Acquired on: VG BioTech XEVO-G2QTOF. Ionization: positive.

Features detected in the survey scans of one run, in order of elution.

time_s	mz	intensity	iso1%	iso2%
183	209.155	6.8e2	-	-
184	357.104	9.9e2	-	-
184	209.153	8.1e2	-	-
184	596.169	5.3e2	28	29
184	398.204	6.6e2	-	-
184	760.240	6.0e2	35	-
184	401.162	5.7e2	-	-
184	354.091	8.1e2	-	-
184	181.049	1.4e3	-	-
184	398.200	9.3e2	-	-
184	499.196	5.2e2	-	-
184	191.143	1.5e3	-	-
184	353.195	1.1e3	-	-
184	560.611	6.4e2	37	-
184	182.088	5.7e2	-	-
185	1116.201	1.2e3	-	-
185	337.092	1.1e3	28	-
185	133.101	5.5e2	18	-
185	173.132	1.3e3	-	-
185	119.084	5.5e2	-	-
185	543.135	5.9e2	27	-
185	145.028	1.0e3	19	-
185	391.099	7.1e2	18	-
185	736.155	7.0e2	47	-
185	601.084	7.0e2	29	-
185	762.107	6.9e2	-	-
185	301.037	6.5e2	-	-
185	1117.211	1.0e3	41	-
185	145.085	6.1e2	-	-
186	551.122	6.3e2	34	-
186	449.101	1.2e3	-	-
186	179.034	8.8e2	-	-
186	763.115	6.3e2	-	-
186	354.093	9.7e2	-	-
186	472.237	5.8e2	-	-
187	245.078	5.1e2	-	-
187	709.201	9.3e2	36	-
187	709.216	6.6e2	-	-
187	612.155	7.5e2	-	-
187	113.058	7.0e2	-	-
189	318.135	8.9e2	-	-
189	197.117	7.6e2	-	-
190	450.113	1.0e3	-	-
190	787.231	1.4e3	-	-
190	356.111	7.0e2	-	-
191	402.186	5.1e2	-	-
191	227.163	6.8e2	-	-
191	209.153	6.8e2	-	-
191	130.967	5.4e2	-	-
191	787.227	1.3e3	36	-
191	362.124	6.7e2	-	-
191	654.260	5.7e2	-	-
192	611.151	8.9e2	-	-
192	370.124	8.6e2	25	-
192	145.028	1.2e3	13	-
193	495.218	8.9e2	-	-
193	368.108	1.1e3	-	-
193	407.073	1.6e3	20	-
193	414.174	5.9e2	-	-
193	222.075	8.1e2	-	-
193	130.966	5.3e2	-	-
193	301.130	1.5e3	-	-
194	495.217	7.7e2	46	-
194	441.109	6.8e2	-	-
194	440.148	5.1e2	-	-
194	222.078	7.4e2	-	-
194	277.118	5.1e2	-	-
195	606.274	7.7e2	-	-
195	443.117	9.8e2	-	-
195	309.095	6.9e2	-	-
195	209.114	6.0e2	-	-
195	474.252	5.9e2	-	-
195	1027.445	5.2e2	47	-
195	355.104	6.3e2	-	-
195	127.038	1.4e3	-	-
195	223.061	1.1e3	-	-
195	565.210	8.9e2	-	-
195	1033.346	7.2e2	-	-
195	209.117	6.5e2	-	-
195	457.075	1.1e3	-	-
195	457.156	8.4e2	-	-
195	1026.416	7.0e2	-	-
195	1026.457	6.0e2	-	-
195	307.012	5.6e2	-	-
196	163.059	1.5e3	-	-
196	832.772	1.1e3	77	-
196	325.112	6.1e2	-	-
196	535.202	1.6e3	29	-
196	241.070	1.5e3	-	-
196	425.141	1.1e3	-	-
196	229.070	1.0e3	-	-
196	843.268	6.0e2	-	-
196	145.049	1.7e3	-	-
196	858.224	1.3e3	-	-
196	697.254	1.2e3	34	-
196	449.219	1.1e3	-	-
196	632.198	1.0e3	49	-
196	211.060	9.3e2	-	-
196	277.091	9.2e2	-	-
196	271.116	7.8e2	-	-
196	430.119	7.2e2	-	-
196	193.050	6.0e2	-	-
196	205.085	1.2e3	-	-
196	805.315	1.0e3	48	-
196	1026.438	8.7e2	-	-
196	697.243	8.1e2	-	-
196	615.223	5.7e2	61	-
196	187.073	5.3e2	-	-
196	133.049	1.6e3	-	-
196	589.198	1.2e3	-	-
196	757.221	1.1e3	-	-
196	174.076	8.4e2	-	-
196	1033.358	6.3e2	-	-
196	822.337	6.1e2	-	-
196	1032.840	5.8e2	-	-
196	175.075	5.3e2	-	-
196	247.081	1.3e3	-	-
196	85.029	9.3e2	-	-
196	589.204	9.2e2	-	-
196	422.136	8.7e2	38	-
196	217.072	5.6e2	-	-
196	824.287	5.5e2	73	-
196	115.039	1.1e3	11	-
196	565.217	5.3e2	-	-
197	832.273	1.3e3	-	-
197	631.698	1.2e3	-	-
197	859.226	8.0e2	33	10
197	91.054	7.4e2	-	-
197	859.216	6.3e2	-	-
197	264.122	6.2e2	-	-
197	260.085	5.6e2	-	-
197	253.107	8.5e2	-	-
197	422.132	7.6e2	50	-
197	858.211	6.8e2	-	-
197	307.011	5.8e2	-	-
197	757.215	9.0e2	-	-
197	414.141	6.0e2	-	-
198	302.122	9.0e2	-	-
198	302.127	9.6e2	-	-
198	639.261	6.7e2	-	-
198	182.081	1.2e3	13	-
198	1040.424	1.4e3	47	-
198	626.300	1.2e3	43	-
198	206.081	9.1e2	-	-
198	140.070	6.3e2	-	-
198	620.253	1.7e3	-	-
198	471.231	1.4e3	-	-
198	474.251	6.3e2	22	-
199	474.261	6.1e2	-	-
199	220.061	6.4e2	-	-
199	609.299	6.0e2	-	-
199	623.271	5.7e2	-	-
199	608.288	1.5e3	46	10
199	227.128	5.7e2	-	-
199	639.262	8.8e2	-	-
199	621.262	5.6e2	-	-
199	197.118	8.8e2	-	-
200	622.269	1.2e3	-	-
200	373.068	1.1e3	-	-
200	207.065	7.5e2	-	-
200	178.057	1.4e3	-	-
200	194.057	5.4e2	-	-
200	395.073	6.5e2	-	-
200	182.985	5.4e2	-	-
201	622.262	9.0e2	38	-
201	481.183	6.8e2	-	-
201	137.059	1.4e3	-	-
201	289.084	5.9e2	-	-
201	209.117	5.3e2	-	-
201	640.271	9.4e2	-	-
201	394.208	5.5e2	-	-
201	178.085	5.2e2	-	-
201	192.145	5.1e2	-	-
202	198.120	9.7e2	-	-
202	626.279	1.6e3	-	-
202	133.101	1.2e3	-	-
202	174.135	6.8e2	-	-
202	441.110	6.1e2	-	-
202	1000.451	1.7e3	49	-
202	176.151	1.2e3	-	-
202	1012.503	6.4e2	-	-
202	416.139	5.3e2	-	-
202	404.185	5.6e2	-	-
203	207.138	1.3e3	-	-
203	171.099	6.1e2	-	-
203	978.380	1.8e3	-	-
203	427.176	1.3e3	-	-
203	1012.485	8.6e2	-	-
203	627.282	7.2e2	37	-
203	193.070	7.0e2	-	-
203	609.273	5.5e2	-	-
203	393.057	1.2e3	-	-
203	976.367	1.1e3	-	-
203	519.247	5.7e2	-	-
203	434.272	1.1e3	-	-
203	404.190	5.1e2	-	-
203	355.108	9.9e2	-	-
203	167.143	1.7e3	14	-
203	427.171	1.4e3	-	-
203	449.046	6.5e2	-	-
203	978.373	1.8e3	38	-
203	423.200	5.4e2	-	-
204	371.206	6.8e2	-	-
204	151.111	1.5e3	15	-
204	976.352	6.0e2	74	-
204	181.048	7.4e2	-	-
204	449.039	7.3e2	37	-
204	370.115	5.6e2	-	-
204	471.232	9.5e2	-	-
204	391.041	8.5e2	35	-
204	978.357	6.5e2	-	-
204	207.135	6.4e2	-	-
205	319.044	5.1e2	-	-
205	506.168	7.4e2	-	-
205	438.194	7.1e2	-	-
205	528.280	5.8e2	-	-
206	207.065	5.6e2	-	-
206	434.277	5.5e2	-	-
206	147.043	1.3e3	12	-
206	640.276	5.3e2	-	-
206	240.159	1.7e3	-	-
206	353.087	6.9e2	-	-
206	588.263	8.9e2	-	-
206	432.274	6.0e2	-	-
206	792.208	5.6e2	-	-
207	178.058	6.3e2	-	-
207	195.065	1.6e3	-	-
207	165.128	6.5e2	-	-
207	295.101	5.2e2	-	-
207	791.218	9.5e2	-	-
208	791.205	1.5e3	30	-
208	119.085	7.3e2	-	-
208	430.229	7.2e2	-	-
208	179.143	1.1e3	-	-
208	147.116	9.3e2	-	-
208	123.080	9.0e2	-	-
208	441.120	5.8e2	-	-
208	165.127	1.2e3	-	-
208	440.115	9.9e2	-	-
208	226.152	6.3e2	-	-
208	151.148	5.8e2	-	-
208	369.191	1.7e3	-	-
208	113.060	1.1e3	-	-
208	606.282	6.6e2	-	-
208	95.086	9.6e2	-	-
208	240.161	9.3e2	-	-
208	426.157	5.9e2	-	-
208	400.222	5.8e2	-	-
208	508.183	1.2e3	-	-
208	421.145	7.6e2	-	-
208	388.205	1.5e3	-	-
209	400.218	8.1e2	-	-
209	175.147	7.6e2	-	-
209	440.121	5.7e2	-	-
209	549.258	5.6e2	-	-
209	227.164	8.5e2	-	-
209	440.112	6.4e2	-	-
209	433.264	5.6e2	-	-
209	389.216	5.3e2	-	-
210	753.321	1.4e3	-	-
210	233.086	9.3e2	-	-
210	137.097	6.1e2	-	-
210	369.189	7.7e2	-	-
210	754.331	7.4e2	51	-
210	753.328	1.5e3	-	-
210	520.175	5.5e2	-	-
211	422.110	1.3e3	-	-
211	233.084	1.0e3	-	-
211	137.096	5.9e2	-	-
211	422.106	1.4e3	-	-
211	339.109	1.2e3	20	-
211	476.191	1.1e3	-	-
211	158.961	1.4e3	-	-
211	198.122	8.2e2	-	-
211	339.103	7.4e2	-	-
212	179.107	7.9e2	-	-
212	225.147	9.4e2	-	-
212	476.185	6.1e2	-	-
212	137.058	5.2e2	-	-
213	130.966	6.5e2	-	-
213	360.171	5.1e2	-	-
213	506.202	1.1e3	-	-
213	293.102	9.8e2	-	-
213	191.143	1.1e3	-	-
213	608.290	1.1e3	33	-
213	519.196	5.5e2	-	-
213	173.132	8.6e2	-	-
213	628.290	5.4e2	32	-
213	624.281	6.3e2	27	-
213	133.100	5.7e2	-	-
213	421.138	5.1e2	-	-
214	464.168	7.4e2	-	-
214	457.155	5.2e2	-	-
214	259.082	1.2e3	-	-
214	293.104	6.7e2	-	-
214	465.177	6.7e2	-	-
214	243.051	5.5e2	-	-
214	493.205	8.3e2	-	-
214	375.161	8.1e2	29	-
214	121.028	1.1e3	-	-
214	241.071	9.6e2	-	-
214	359.176	7.9e2	-	-
215	486.109	1.8e3	40	-
215	115.038	1.2e3	-	-
215	487.106	8.9e2	-	-
215	145.049	7.9e2	-	-
215	145.048	1.2e3	-	-
215	368.021	7.0e2	-	-
215	589.197	6.5e2	-	-
215	493.212	8.6e2	20	-
215	163.059	1.1e3	-	-
215	240.160	7.4e2	-	-
215	319.044	5.7e2	-	-
215	97.028	1.3e3	-	-
215	469.129	1.2e3	-	-
215	296.107	8.4e2	-	-
215	154.058	6.8e2	-	-
215	265.102	6.4e2	-	-
215	127.039	9.4e2	-	-
215	487.098	8.3e2	-	-
215	476.200	6.7e2	-	-
215	469.135	1.3e3	-	-
215	259.080	1.1e3	-	-
215	223.060	5.7e2	-	-
215	325.111	5.8e2	-	-
216	476.192	1.2e3	40	-
216	500.059	6.3e2	-	-
216	113.060	5.1e2	-	-
216	627.159	8.7e2	-	-
216	640.277	1.4e3	-	-
216	438.194	8.2e2	-	-
216	265.107	7.6e2	-	-
216	640.282	1.5e3	-	-
216	205.086	8.0e2	-	-
217	401.159	1.6e3	-	-
217	339.109	9.4e2	-	-
217	476.198	9.1e2	-	-
217	520.183	6.5e2	31	-
217	225.149	7.8e2	-	-
218	339.107	1.1e3	-	-
218	195.065	5.9e2	-	-
218	133.100	1.1e3	16	-
218	640.288	6.6e2	-	-
218	173.132	1.1e3	-	-
218	506.210	9.1e2	-	-
218	130.966	6.0e2	-	-
218	209.153	6.3e2	-	-
218	201.163	8.6e2	-	-
219	219.174	7.0e2	-	-
219	601.232	5.8e2	-	-
219	343.084	5.6e2	-	-
219	506.200	1.5e3	-	-
220	391.078	7.1e2	-	-
220	501.193	1.0e3	-	-
220	307.133	5.8e2	18	-
220	434.206	5.2e2	-	-
220	373.068	5.1e2	-	-
220	181.087	6.0e2	-	-
220	307.128	6.0e2	17	-
221	601.232	5.2e2	-	-
221	293.101	6.9e2	-	-
221	551.189	6.7e2	25	-
221	381.130	5.5e2	-	-
221	369.119	5.9e2	-	-
222	235.178	5.3e2	-	-
222	181.122	6.4e2	-	-
222	501.188	1.4e3	-	-
222	456.132	5.1e2	-	-
222	110.020	5.7e2	-	-
222	375.155	8.3e2	-	-
222	207.134	6.1e2	-	-
222	462.233	9.6e2	-	-
223	357.144	5.9e2	-	-
223	519.198	1.4e3	-	-
223	537.210	1.1e3	-	-
223	202.123	6.2e2	-	-
223	934.256	5.2e2	-	-
223	220.152	5.7e2	-	-
223	624.283	7.4e2	-	-
223	462.228	6.1e2	-	-
223	537.221	5.1e2	-	-
223	209.154	1.4e3	14	-
224	519.205	1.1e3	-	-
224	537.201	7.5e2	-	-
224	549.256	5.8e2	-	-
224	185.081	9.6e2	-	-
224	225.148	8.0e2	-	-
224	599.216	7.2e2	-	-
224	583.221	6.3e2	27	-
224	434.206	6.5e2	-	-
224	599.205	5.3e2	-	-
225	139.075	7.1e2	-	-
225	323.113	5.2e2	-	-
225	620.254	7.9e2	-	-
225	441.257	7.0e2	-	-
225	549.256	9.0e2	-	-
225	449.109	9.6e2	-	-
225	185.079	6.3e2	-	-
225	435.138	6.2e2	-	-
225	603.259	7.3e2	60	-
